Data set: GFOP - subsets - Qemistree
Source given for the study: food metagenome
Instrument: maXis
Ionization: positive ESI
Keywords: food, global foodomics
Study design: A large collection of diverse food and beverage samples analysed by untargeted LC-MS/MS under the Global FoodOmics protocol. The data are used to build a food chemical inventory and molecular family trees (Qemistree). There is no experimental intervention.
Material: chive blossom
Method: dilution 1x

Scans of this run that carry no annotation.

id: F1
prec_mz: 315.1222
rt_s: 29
peak_mz: [105.0345, 120.0823, 149.0339, 149.0600, 150.0652, 151.0660, 152.0739, 166.0836, 228.1261, 298.1281]
relInt: [38, 19, 6, 100, 7, 4, 7, 6, 5, 6]

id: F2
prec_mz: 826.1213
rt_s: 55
peak_mz: [146.0598, 188.0708, 189.0751, 205.0967, 206.0990, 540.0032, 622.0290, 623.0319, 624.0338]
relInt: [1, 24, 3, 14, 1, 2, 100, 15, 2]

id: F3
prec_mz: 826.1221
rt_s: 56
peak_mz: [146.0619, 188.0711, 189.0728, 203.0539, 205.0974, 206.0993, 622.0294, 623.0340, 624.0330]
relInt: [1, 25, 4, 1, 14, 2, 100, 14, 2]

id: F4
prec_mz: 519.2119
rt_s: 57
peak_mz: [132.0805, 144.0766, 146.0585, 159.0936, 188.0244, 188.0705, 189.0735, 205.0980, 206.0999, 337.1002]
relInt: [2, 3, 11, 3, 2, 100, 13, 22, 3, 6]

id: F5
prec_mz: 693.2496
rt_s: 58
peak_mz: [146.0598, 188.0706, 189.0725, 205.0964, 540.0055, 622.0170]
relInt: [13, 100, 5, 33, 4, 3]

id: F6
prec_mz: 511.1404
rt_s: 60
peak_mz: [188.0671, 349.0896, 350.0939, 351.0899, 511.1443]
relInt: [5, 100, 26, 6, 13]

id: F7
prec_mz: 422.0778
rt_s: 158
peak_mz: [158.9727, 210.9679, 234.9895, 277.0023, 287.0557, 288.0607, 289.0052, 289.0580, 358.9813, 379.0259]
relInt: [5, 7, 19, 13, 100, 17, 8, 6, 5, 18]

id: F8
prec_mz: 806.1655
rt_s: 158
peak_mz: [85.0305, 97.0291, 127.0379, 145.0468, 201.0338, 287.0530, 288.0563, 309.0381, 325.0587, 329.0843, 347.0959, 348.1000, 363.0625, 379.0367, 381.0708, 463.0850, 464.0918, 485.0678, 505.0695, 556.1055, 633.1443, 634.1473, 635.1569, 649.1082, 650.1126, 651.1175, 667.1198, 691.1176]
relInt: [4, 3, 6, 8, 2, 21, 5, 7, 4, 2, 100, 10, 8, 2, 14, 14, 3, 2, 2, 3, 64, 15, 4, 37, 16, 3, 2, 3]

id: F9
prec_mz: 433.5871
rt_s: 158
peak_mz: [97.0289, 98.9782, 128.9926, 146.9980, 161.0158, 177.0049, 189.0083, 190.0216, 201.0070, 219.0162, 220.0218, 237.0294, 253.0321, 273.0293, 279.0361, 287.0554, 288.0580, 289.0722, 297.0259, 303.0349, 315.0391, 316.0516, 334.0643, 361.0241, 363.0576, 379.0320, 380.0400, 381.0721]
relInt: [2, 3, 2, 2, 2, 3, 3, 3, 8, 9, 4, 15, 2, 5, 3, 100, 15, 3, 2, 2, 2, 2, 2, 10, 4, 12, 4, 4]

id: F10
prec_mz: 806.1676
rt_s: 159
peak_mz: [85.0284, 127.0388, 145.0467, 181.0851, 185.0416, 237.0312, 287.0546, 288.0584, 309.0379, 329.0815, 347.0955, 348.0963, 349.1017, 363.0599, 381.0708, 382.0740, 463.0885, 464.0929, 547.0632, 556.5972, 633.1448, 634.1426, 635.1467, 649.1075, 650.1126, 651.1107, 653.1004, 667.1232]
relInt: [2, 7, 7, 2, 2, 3, 27, 5, 8, 3, 100, 9, 2, 6, 12, 2, 11, 3, 2, 2, 60, 13, 2, 38, 8, 5, 2, 4]

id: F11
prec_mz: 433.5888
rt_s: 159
peak_mz: [98.9757, 146.9969, 158.9973, 177.0056, 191.0364, 201.0087, 219.0183, 237.0272, 253.0351, 255.0355, 261.0248, 273.0317, 279.0398, 287.0547, 288.0201, 288.0604, 289.0589, 303.0409, 316.0549, 325.0607, 334.0623, 343.0132, 361.0244, 362.0275, 363.0629, 379.0350, 380.0387, 381.0691]
relInt: [4, 3, 2, 2, 4, 6, 12, 17, 5, 3, 3, 3, 5, 100, 3, 13, 2, 2, 3, 2, 5, 3, 7, 3, 8, 9, 3, 6]

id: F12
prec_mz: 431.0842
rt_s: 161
peak_mz: [128.9891, 143.0032, 158.9962, 177.0108, 201.0069, 219.0186, 237.0302, 238.0334, 244.0293, 253.0417, 255.0338, 261.0277, 263.0405, 287.0548, 288.0581, 315.0397, 321.0488, 361.0239, 363.0621, 379.0336, 381.0709, 403.0321]
relInt: [3, 3, 3, 6, 5, 11, 15, 2, 3, 3, 2, 2, 2, 100, 12, 2, 2, 7, 7, 16, 5, 3]

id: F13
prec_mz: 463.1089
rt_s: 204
peak_mz: [111.9971, 113.0023, 153.0343, 154.0392, 155.0278, 243.0473, 244.0508, 245.0429]
relInt: [11, 6, 66, 7, 4, 100, 15, 8]

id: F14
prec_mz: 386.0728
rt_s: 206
peak_mz: [139.0443, 140.0518, 152.0762, 171.0172, 171.9774, 172.0247, 173.0278, 174.0186, 386.0746]
relInt: [27, 3, 2, 10, 3, 100, 13, 7, 24]

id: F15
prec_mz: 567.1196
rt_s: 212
peak_mz: [97.0288, 119.0472, 127.0401, 147.0435, 158.9963, 177.0099, 182.0357, 215.0226, 219.0135, 237.0262, 243.0185, 245.0475, 254.0567, 261.0287, 279.0389, 287.0547, 288.0584, 317.0474, 321.0537, 345.0516, 361.0213, 379.0313, 383.0698, 411.1279, 479.1035, 509.0969, 526.1221, 547.0667]
relInt: [6, 5, 5, 58, 5, 6, 5, 5, 12, 19, 5, 5, 6, 8, 23, 100, 19, 6, 9, 6, 6, 10, 5, 11, 7, 6, 5, 6]

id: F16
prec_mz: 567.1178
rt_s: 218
peak_mz: [85.0305, 147.0445, 148.0475, 177.0063, 182.0350, 201.0064, 219.0162, 237.0292, 243.0173, 257.0320, 261.0306, 279.0388, 281.0328, 287.0540, 288.0575, 305.0338, 321.0486, 336.0786, 345.0452, 363.0630, 398.0746, 403.0359, 411.1295, 463.0848, 479.1061, 509.0967, 525.1141, 547.0819]
relInt: [5, 48, 7, 4, 6, 5, 12, 10, 5, 5, 8, 14, 4, 100, 16, 4, 10, 9, 7, 9, 4, 4, 8, 6, 4, 11, 4, 4]

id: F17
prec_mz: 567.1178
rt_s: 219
peak_mz: [85.0290, 127.0411, 147.0434, 148.0463, 158.9977, 177.0078, 182.0328, 201.0074, 219.0173, 237.0280, 239.0257, 243.0158, 245.0516, 261.0281, 279.0387, 287.0548, 288.0593, 289.0629, 321.0494, 336.0798, 345.0502, 363.0583, 365.0548, 398.0771, 411.1266, 439.0910, 463.0861, 509.0944]
relInt: [5, 6, 59, 4, 7, 6, 7, 6, 13, 14, 5, 6, 5, 6, 21, 100, 14, 5, 7, 7, 9, 9, 4, 4, 10, 6, 6, 8]

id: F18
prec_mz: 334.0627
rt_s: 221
peak_mz: [85.0292, 105.0311, 149.0601, 150.0612, 153.0172, 201.9996, 216.9794, 234.9912, 252.9962, 277.0013, 287.0543, 288.0550]
relInt: [6, 6, 46, 7, 13, 17, 9, 22, 5, 5, 100, 12]

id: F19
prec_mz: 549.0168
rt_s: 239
peak_mz: [125.0623, 149.0592, 153.0517, 193.0495, 215.0440, 237.0037, 237.0375, 301.9940, 302.9975, 333.9569, 334.9698, 335.9710, 336.9660, 337.1039, 549.0175]
relInt: [3, 3, 3, 2, 3, 2, 12, 2, 2, 2, 16, 2, 3, 2, 100]

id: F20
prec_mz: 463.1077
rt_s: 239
peak_mz: [111.9960, 113.0037, 153.0345, 154.0406, 171.0439, 180.9952, 181.9993, 190.0666, 242.9817, 243.0479, 244.0515, 245.0430, 287.0561]
relInt: [9, 2, 62, 9, 2, 4, 3, 2, 2, 100, 10, 10, 6]

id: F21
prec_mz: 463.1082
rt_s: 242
peak_mz: [112.0000, 113.0043, 153.0023, 153.0346, 154.0397, 171.0452, 243.0489, 244.0489, 245.0459, 287.0114, 287.0551, 288.0569]
relInt: [2, 4, 2, 65, 10, 4, 100, 12, 7, 2, 32, 5]

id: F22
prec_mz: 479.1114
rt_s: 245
peak_mz: [147.0450, 153.0518, 201.0077, 279.0353, 287.0582, 302.0450, 317.0654, 318.0707]
relInt: [14, 5, 4, 4, 9, 6, 100, 18]

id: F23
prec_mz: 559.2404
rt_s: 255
peak_mz: [127.0379, 145.0487, 213.0080, 219.0162, 237.0290, 239.1759, 245.0332, 255.0142, 261.0304, 267.1783, 279.0391, 285.1851, 286.1863, 337.1051, 381.0682, 382.0724, 396.1801, 396.6753, 399.0805, 405.6833, 429.3013, 469.2126, 469.7077, 478.2181, 478.7208, 527.1337, 550.2385, 559.2406]
relInt: [5, 10, 4, 4, 12, 3, 4, 4, 3, 3, 4, 18, 3, 12, 33, 4, 5, 3, 3, 3, 4, 9, 5, 8, 7, 4, 3, 100]

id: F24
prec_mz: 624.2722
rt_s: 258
peak_mz: [331.9536, 393.9688, 413.9762, 415.9726, 455.9892, 475.9929, 477.9883, 540.0056, 541.0076, 558.0159, 622.0287]
relInt: [1, 2, 1, 1, 2, 2, 4, 10, 1, 3, 100]

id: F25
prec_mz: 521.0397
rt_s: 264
peak_mz: [152.0288, 185.0072, 216.9768, 237.0369, 238.0416, 239.0381, 255.0512, 270.0157, 271.0204, 301.9845, 337.1016, 343.0286, 344.0320, 345.0251, 431.0257, 432.0305, 432.9894, 433.0245, 521.0361]
relInt: [5, 5, 19, 44, 7, 6, 5, 30, 9, 5, 8, 100, 15, 13, 53, 31, 5, 6, 13]

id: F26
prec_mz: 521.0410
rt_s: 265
peak_mz: [215.0484, 216.9786, 237.0359, 238.0420, 270.0179, 271.0256, 286.0151, 337.0970, 338.1060, 343.0300, 344.0348, 345.0013, 431.0267, 432.0299, 433.0268, 521.0416]
relInt: [5, 25, 34, 5, 24, 6, 7, 8, 6, 56, 13, 5, 100, 27, 22, 10]

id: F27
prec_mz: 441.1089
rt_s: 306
peak_mz: [124.0877, 145.0822, 157.0900, 166.0862, 172.1076, 185.0074, 188.1045, 204.0441, 294.1831, 304.1117, 305.1139, 306.1089, 318.1272, 319.1300, 320.1257, 331.1219, 332.1258, 359.1541, 360.1519, 441.1132]
relInt: [5, 4, 4, 5, 5, 6, 4, 4, 4, 100, 26, 7, 20, 10, 5, 11, 4, 24, 5, 7]

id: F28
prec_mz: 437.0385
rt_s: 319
peak_mz: [107.0452, 111.9950, 113.0418, 125.0038, 144.9752, 153.0335, 154.0391, 169.0352, 185.0067, 186.0117, 187.0012, 203.0146, 216.9791, 217.9852, 218.9749, 234.9900, 259.0240, 260.0247, 261.0229, 306.9910, 307.9971, 347.0215, 348.0279, 437.0395]
relInt: [5, 33, 6, 6, 12, 59, 5, 7, 93, 21, 11, 10, 73, 23, 9, 8, 100, 14, 6, 34, 7, 23, 19, 13]

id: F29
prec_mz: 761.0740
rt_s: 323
peak_mz: [111.9955, 153.0343, 185.0064, 186.0110, 187.0020, 203.0189, 216.9799, 217.9834, 218.9744, 234.9916, 257.0084, 258.0169, 259.0255, 260.0255, 261.0192, 275.0173, 277.0357, 306.9936, 347.0237, 348.0287, 349.0198, 350.0246, 436.9369, 437.0372, 438.0420, 439.0361, 440.0396, 441.0500]
relInt: [4, 5, 35, 4, 3, 7, 25, 5, 5, 4, 5, 3, 24, 4, 3, 4, 3, 19, 100, 28, 13, 6, 2, 89, 15, 17, 3, 3]

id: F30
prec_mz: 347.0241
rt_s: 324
peak_mz: [111.9954, 112.9993, 151.0176, 153.0321, 185.0063, 186.0096, 186.9999, 203.0171, 257.0097]
relInt: [100, 5, 5, 6, 91, 6, 11, 9, 18]

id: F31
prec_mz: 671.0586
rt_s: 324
peak_mz: [111.9955, 169.0277, 185.0066, 186.0059, 187.0009, 203.0158, 204.0157, 218.9877, 257.0098, 258.0140, 347.0240, 348.0245, 349.0307, 622.0287, 623.0240]
relInt: [13, 8, 85, 6, 7, 12, 5, 4, 36, 19, 100, 14, 9, 5, 9]

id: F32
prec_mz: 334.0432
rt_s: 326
peak_mz: [105.0325, 113.0441, 139.0442, 140.0510, 149.0595, 150.0637, 171.0149, 203.9971, 204.9995]
relInt: [8, 6, 100, 8, 45, 6, 7, 30, 4]

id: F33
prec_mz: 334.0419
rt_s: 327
peak_mz: [105.0335, 113.0432, 139.0443, 140.0500, 141.0412, 149.0587, 150.0586, 171.0175, 203.9970, 205.0062]
relInt: [14, 4, 100, 11, 4, 49, 4, 9, 28, 5]

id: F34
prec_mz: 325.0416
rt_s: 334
peak_mz: [96.0560, 97.0661, 99.0262, 101.0421, 103.9714, 104.9826, 111.0243, 112.0343, 113.0426, 114.0480, 115.0215, 121.0998, 129.0364, 130.0444, 131.0524, 133.0143, 136.9539, 142.9979, 144.0055, 146.0208, 161.0103, 235.0271]
relInt: [3, 10, 7, 20, 4, 11, 8, 15, 100, 5, 7, 3, 14, 8, 4, 6, 4, 19, 7, 8, 11, 4]

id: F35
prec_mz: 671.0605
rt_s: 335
peak_mz: [111.9949, 129.0377, 144.9769, 185.0061, 186.0091, 186.9975, 203.0177, 218.9953, 257.0103, 258.0159, 275.0189, 346.9809, 347.0240, 348.0250, 349.0361, 623.0231]
relInt: [14, 4, 6, 95, 8, 6, 14, 6, 18, 8, 10, 4, 100, 12, 20, 4]

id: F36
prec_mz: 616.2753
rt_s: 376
peak_mz: [149.1324, 269.9359, 279.0386, 283.0359, 321.0439, 331.9560, 349.9549, 351.9632, 353.9579, 381.0655, 393.9756, 413.9762, 415.9745, 423.0908, 455.9880, 457.9917, 475.9871, 477.9898, 540.0056, 558.0128, 569.1395, 616.2737]
relInt: [9, 15, 16, 9, 8, 12, 9, 14, 13, 9, 27, 22, 28, 9, 33, 11, 37, 37, 100, 61, 29, 23]

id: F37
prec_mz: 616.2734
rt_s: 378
peak_mz: [279.0396, 303.0393, 337.1069, 349.9639, 353.9587, 393.9748, 395.9694, 415.9708, 437.1930, 438.2048, 455.9883, 475.9962, 477.9900, 540.0048, 558.0130, 569.1418]
relInt: [9, 9, 11, 9, 13, 26, 13, 23, 82, 22, 19, 31, 35, 100, 25, 14]

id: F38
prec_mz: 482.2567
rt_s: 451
peak_mz: [81.0723, 95.0868, 107.0819, 109.1025, 119.0882, 121.1003, 123.1161, 147.1146, 148.9980, 155.0098, 161.1340, 167.0117, 218.9951, 223.0339, 263.2364, 337.1985, 337.2735, 338.2779]
relInt: [5, 6, 6, 5, 7, 4, 5, 4, 75, 4, 5, 6, 6, 4, 9, 4, 100, 21]

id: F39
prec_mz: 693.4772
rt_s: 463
peak_mz: [571.4689, 693.4767]
relInt: [4, 100]

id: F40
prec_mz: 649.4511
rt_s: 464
peak_mz: [337.1033, 338.1071, 649.4521]
relInt: [27, 5, 100]

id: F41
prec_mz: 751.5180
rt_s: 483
peak_mz: [133.0857, 135.1139, 184.0778, 291.2367, 493.3893, 751.5185]
relInt: [4, 3, 3, 3, 5, 100]

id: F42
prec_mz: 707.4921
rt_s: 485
peak_mz: [707.3859, 707.4917]
relInt: [3, 100]

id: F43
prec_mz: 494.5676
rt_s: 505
peak_mz: [494.5657]
relInt: [100]

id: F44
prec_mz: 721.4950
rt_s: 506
peak_mz: [109.1014, 148.9963, 245.2261, 261.2198, 443.2556, 467.2498, 541.3872, 549.4833, 573.4876, 574.4883, 575.5101, 595.4713, 596.4785, 597.4854, 598.4846, 599.5038, 600.5105, 718.4567, 719.4684, 721.5033]
relInt: [4, 37, 4, 7, 4, 4, 4, 5, 8, 7, 7, 42, 17, 13, 5, 27, 5, 5, 5, 100]

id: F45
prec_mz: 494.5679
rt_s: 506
peak_mz: [441.2269, 491.2937, 494.5662]
relInt: [5, 5, 100]

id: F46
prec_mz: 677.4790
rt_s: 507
peak_mz: [184.0722, 337.1060, 338.1076, 365.1333, 677.4821]
relInt: [15, 4, 3, 10, 100]

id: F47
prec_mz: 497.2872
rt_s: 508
peak_mz: [335.1927, 494.5660, 495.5697, 497.2862]
relInt: [5, 100, 48, 21]

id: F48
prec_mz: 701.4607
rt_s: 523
peak_mz: [83.0856, 95.0853, 97.1015, 109.1008, 121.1008, 123.1155, 149.1289, 175.1464, 183.0403, 201.0473, 245.2249, 261.2167, 263.2394, 311.2572, 313.2769, 333.2034, 335.2206, 337.2753, 338.2823, 389.2268, 391.2455, 392.2496, 573.4892, 574.4910, 575.5027, 576.5112, 577.5090, 701.4615]
relInt: [3, 4, 3, 4, 4, 3, 4, 3, 8, 3, 3, 3, 5, 6, 6, 6, 12, 7, 4, 6, 12, 4, 94, 40, 20, 5, 2, 100]

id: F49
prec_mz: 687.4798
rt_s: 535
peak_mz: [335.2195, 335.2628, 336.2238, 391.2470, 392.2499, 561.4830, 575.4988, 576.5056, 684.4565, 685.4462, 687.4803]
relInt: [16, 3, 3, 11, 2, 6, 4, 2, 3, 2, 100]

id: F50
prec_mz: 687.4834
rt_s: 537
peak_mz: [317.2104, 335.2218, 336.2228, 391.2401, 561.4869, 562.4908, 575.5043, 684.3878, 684.4520, 685.3818, 685.4651, 687.4774]
relInt: [9, 15, 6, 5, 9, 4, 6, 5, 7, 5, 24, 100]

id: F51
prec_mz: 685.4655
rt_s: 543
peak_mz: [313.2749, 317.2088, 318.2139, 333.2033, 335.2181, 336.2231, 373.2355, 374.2442, 375.2399, 391.2457, 392.2454, 393.2512, 561.4788, 575.5090, 682.4258, 685.4648]
relInt: [1, 11, 2, 2, 12, 1, 8, 2, 1, 9, 3, 1, 3, 3, 2, 100]
